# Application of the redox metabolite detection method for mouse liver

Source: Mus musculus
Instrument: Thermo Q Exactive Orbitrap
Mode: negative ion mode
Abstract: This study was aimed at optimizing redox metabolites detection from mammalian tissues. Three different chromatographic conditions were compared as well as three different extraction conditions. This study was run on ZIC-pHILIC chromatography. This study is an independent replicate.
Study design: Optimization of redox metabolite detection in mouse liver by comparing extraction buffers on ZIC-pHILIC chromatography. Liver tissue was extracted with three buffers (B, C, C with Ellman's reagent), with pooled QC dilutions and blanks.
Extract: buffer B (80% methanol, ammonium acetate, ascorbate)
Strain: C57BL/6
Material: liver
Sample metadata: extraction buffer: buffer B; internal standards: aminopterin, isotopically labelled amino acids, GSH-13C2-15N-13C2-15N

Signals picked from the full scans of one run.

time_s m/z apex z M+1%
148 238.128 4.8e4 - -
148 295.606 4.7e4 - -
148 344.537 4.4e4 - -
148 501.665 4.2e4 2 55
148 387.203 4.1e4 - -
148 500.657 4.1e4 2 55
148 197.987 3.9e4 - -
148 393.265 3.9e4 - -
148 379.213 3.9e4 - -
148 127.113 3.7e4 - -
148 378.242 3.4e4 - -
148 397.070 3.3e4 - -
148 145.087 3.3e4 - -
148 180.989 3.2e4 - -
148 349.203 3.1e4 - -
148 382.551 2.8e4 - -
148 436.078 2.7e4 - -
149 377.589 6.1e4 2 56
149 485.633 2.9e4 - -
149 261.125 2.8e4 - -
149 273.025 2.8e4 - -
149 515.680 2.6e4 - -
151 187.061 3.3e4 - -
151 145.014 2.9e4 - -
151 109.041 2.6e4 - -
151 100.040 2.6e4 - -
151 234.158 2.5e4 - -
152 174.023 2.8e4 - -
152 157.051 2.7e4 - -
152 86.025 2.7e4 - -
152 88.988 2.2e4 - -
154 114.936 6.0e4 - -
154 137.024 3.5e4 - -
154 140.035 2.3e4 - -
154 795.563 2.2e4 - -
155 222.026 1.8e5 - -
155 130.087 6.7e4 - -
155 273.062 3.0e4 - -
155 72.970 2.9e4 - -
155 96.009 2.6e4 - -
